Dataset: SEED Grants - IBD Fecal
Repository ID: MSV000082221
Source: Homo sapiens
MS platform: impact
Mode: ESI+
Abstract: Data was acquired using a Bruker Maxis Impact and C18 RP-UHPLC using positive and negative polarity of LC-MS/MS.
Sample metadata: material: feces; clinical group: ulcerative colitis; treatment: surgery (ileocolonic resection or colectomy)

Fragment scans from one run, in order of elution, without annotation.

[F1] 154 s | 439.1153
strong (>30%): 421.1022 439.1139
medium (5-30%): 245.0735 263.0815 422.1076 423.1171

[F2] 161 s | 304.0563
strong (>30%): 217.0401 268.1082 288.1146
medium (5-30%): 169.0180 203.0606 205.0410 218.0476 227.0708 245.0746 245.1080 263.0840 268.0481 286.1179 289.1144
weak (<5%): 138.0566 175.0636 176.0744 189.0447 189.0817 190.0527 203.0967 204.0296 204.0717 219.0527 229.0373 230.0470 235.0481 236.0630 240.1103 246.0724 246.1105 250.0381 269.1184 271.0877

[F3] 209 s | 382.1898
strong (>30%): 382.1896
medium (5-30%): 305.1603

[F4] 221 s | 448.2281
strong (>30%): 448.2289
medium (5-30%): 445.2198 445.7216
weak (<5%): 277.0960 419.2228

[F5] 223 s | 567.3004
strong (>30%): 564.2886 567.2986
medium (5-30%): 535.7563 564.7926 565.2939
weak (<5%): 542.7733

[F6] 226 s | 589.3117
strong (>30%): 586.3005 589.3135
medium (5-30%): 89.0606 133.0850 437.2363 558.0109 559.0193 586.8051 587.3045
weak (<5%): 177.1127 199.0999 586.0506

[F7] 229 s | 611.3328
strong (>30%): 608.3174 611.3260
medium (5-30%): 87.0452 89.0603 133.0857 243.1244 283.1788 608.8222 609.3184

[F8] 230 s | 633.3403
strong (>30%): 633.3383
medium (5-30%): 630.3285 630.8321 631.3295
weak (<5%): 89.0610 133.0840 155.0702 305.1541 349.1793 393.2094 437.2337 481.2618 608.3098 631.8325

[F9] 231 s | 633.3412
strong (>30%): 633.3378
medium (5-30%): 133.0851 630.3286 630.8312 631.3362
weak (<5%): 89.0606 137.0586 177.1135 261.1276 349.1843 393.2220 437.2286 481.2605 608.3159

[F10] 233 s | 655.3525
strong (>30%): 655.3512
medium (5-30%): 652.3425 652.8443 653.3438
weak (<5%): 89.0613 133.0852 177.1126 287.1456 305.1571 331.1725 349.1841 375.2085 393.2072 437.2387 481.2591 525.2864 630.3010 630.8358 653.8519

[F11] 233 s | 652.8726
strong (>30%): 89.0586 133.0860 177.1173 305.1561 437.2365 481.2582
medium (5-30%): 243.1187 327.2024 331.1695 349.1831 393.2126 525.2884 602.0298

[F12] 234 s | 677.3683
strong (>30%): 677.3650
medium (5-30%): 133.0849 674.3569 674.8575 675.3572
weak (<5%): 89.0609 155.0706 177.1113 229.1546 261.1303 349.1761 350.1775 393.2156 437.2172 481.2620 503.2471 525.2833 569.3120 622.0276 675.8575

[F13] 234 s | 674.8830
strong (>30%): 89.0624 133.0846 177.1096 229.1567 243.1184 261.1332 305.1515 349.1827 350.1894 393.2086 437.2334 481.2597 525.2878 652.3353

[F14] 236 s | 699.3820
strong (>30%): 699.3774
medium (5-30%): 133.0870 696.3693 696.8727 697.3719
weak (<5%): 89.0603 177.1129 199.0952 204.0884 217.1028 305.1614 349.1827 393.2123 419.2312 437.2360 481.2678 525.2905 526.2838 547.2714 622.0350 674.3616 697.8734

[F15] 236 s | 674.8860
strong (>30%): 89.0602 133.0869 155.0730
medium (5-30%): 111.0435 177.1064 199.0944 481.2634

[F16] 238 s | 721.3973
strong (>30%): 721.3914
medium (5-30%): 133.0845 718.3826 718.8867 719.3838
weak (<5%): 89.0607 131.0701 177.1122 261.1351 287.1443 305.1535 375.2006 393.2108 419.2262 437.2385 481.2660 525.2886 569.3129 622.0314 719.8890

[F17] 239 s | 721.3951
strong (>30%): 721.3901
medium (5-30%): 718.3821 718.8819 719.3887
weak (<5%): 89.0610 133.0861 155.0725 177.1130 195.1226 199.0917 305.1575 306.1636 331.1795 349.1817 393.2053 437.2354 463.2433 481.2648 525.2916 569.3176 613.3361 719.8787

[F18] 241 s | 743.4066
strong (>30%): 743.4044
medium (5-30%): 133.0875 740.3962 740.8992 741.3981
weak (<5%): 89.0600 177.1139 199.0971 243.1268 261.1315 349.1830 375.2007 393.2035 437.2334 481.2614 525.2943 526.2864 569.3092 622.0320 741.9050

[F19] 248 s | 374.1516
strong (>30%): 356.1404 374.1510
medium (5-30%): 100.9721 230.0448 231.0538 243.0577 244.0613 247.9324 357.1451
weak (<5%): 58.9633 272.0789 314.0950

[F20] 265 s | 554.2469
strong (>30%): 554.2457
medium (5-30%): 536.2366
weak (<5%): 148.0034 413.2769 484.2472 500.2206 501.2180 502.2559 503.2612 518.2204 519.2263 537.2432 538.2366 538.2830

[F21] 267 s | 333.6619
strong (>30%): 91.0544 98.9746 105.0707 107.0854 113.9866 131.0833 158.9972 161.1344 177.0074 192.0189 206.1151 209.1330 211.1496 213.1612 222.1379 227.1463 235.1298 244.1311 245.1357 253.1373 265.1341 308.1191 310.1370
medium (5-30%): 79.0548 159.1150 186.1393 199.1481 231.1398 293.2233 318.1786 322.1306

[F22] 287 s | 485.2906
strong (>30%): 337.2513 412.2854 413.2742
medium (5-30%): 158.0779 159.1172 199.1448 209.1312 213.1640 225.1606 227.1420 227.1779 241.1969 319.2421 338.2516 414.2808 430.2985 431.2920 470.2848 471.2863
weak (<5%): 119.0841 133.1073 135.1187 145.0993 147.1148 171.1196 177.1275 187.1476 211.1510 228.1435 243.1784 295.2382 309.2471 320.2467 339.2602

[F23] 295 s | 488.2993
strong (>30%): 488.2977
medium (5-30%): 470.2857

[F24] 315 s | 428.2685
strong (>30%): 355.2631
medium (5-30%): 145.1015 213.1652 245.1550 356.2668 393.2101 411.2230
weak (<5%): 131.0850 133.1001 135.1165 147.1173 159.1172 161.1320 173.1326 199.1462 227.1452 227.1792 247.1683 254.2030 255.2104 259.1667 261.1869 273.1826 319.2403 337.2523 357.2712 373.2743 394.2182 412.2272

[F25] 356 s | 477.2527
strong (>30%): 431.2450 449.2578
medium (5-30%): 395.2305 413.2377 414.2355 432.2481 450.2572 451.2584 467.2688
weak (<5%): 433.2508 468.2717

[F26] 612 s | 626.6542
strong (>30%): 623.0325 624.0350
medium (5-30%): 190.9008 393.9719 477.9907 541.0110 542.0074 559.0208 622.0260 625.0377
weak (<5%): 245.9382 289.9476 331.9544 394.9745 413.9761 414.9785 456.9926 476.9991 478.9905 479.9875 540.0070 560.0214

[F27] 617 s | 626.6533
strong (>30%): 623.0311 624.0336
medium (5-30%): 190.9012 476.9998 540.0060 541.0101 542.0088 559.0226 625.0358
weak (<5%): 331.9548 332.9570 351.9631 393.9716 394.9738 395.9731 413.9712 414.9773 416.9736 455.9863 456.9899 457.9965 475.9863 477.9865 478.9911 560.0215 622.0244

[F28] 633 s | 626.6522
strong (>30%): 623.0314 624.0331
medium (5-30%): 477.9907 541.0090 542.0082 625.0368
weak (<5%): 190.9010 289.9454 331.9550 351.9592 393.9739 394.9732 413.9805 414.9780 416.9684 456.9907 476.9991 478.9897 540.0107 559.0184 560.0180 622.0308

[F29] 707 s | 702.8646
strong (>30%): 226.9518
medium (5-30%): 90.9773 158.9662 227.9573 294.9370 317.8766 362.9241 430.9148
weak (<5%): 292.9614

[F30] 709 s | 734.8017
strong (>30%): 158.9642 226.9512
medium (5-30%): 90.9765 294.9379 362.9300
weak (<5%): 430.9141

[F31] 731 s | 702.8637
strong (>30%): 158.9643 226.9519
medium (5-30%): 90.9774 362.9236 430.9108
weak (<5%): 280.8929 294.9408
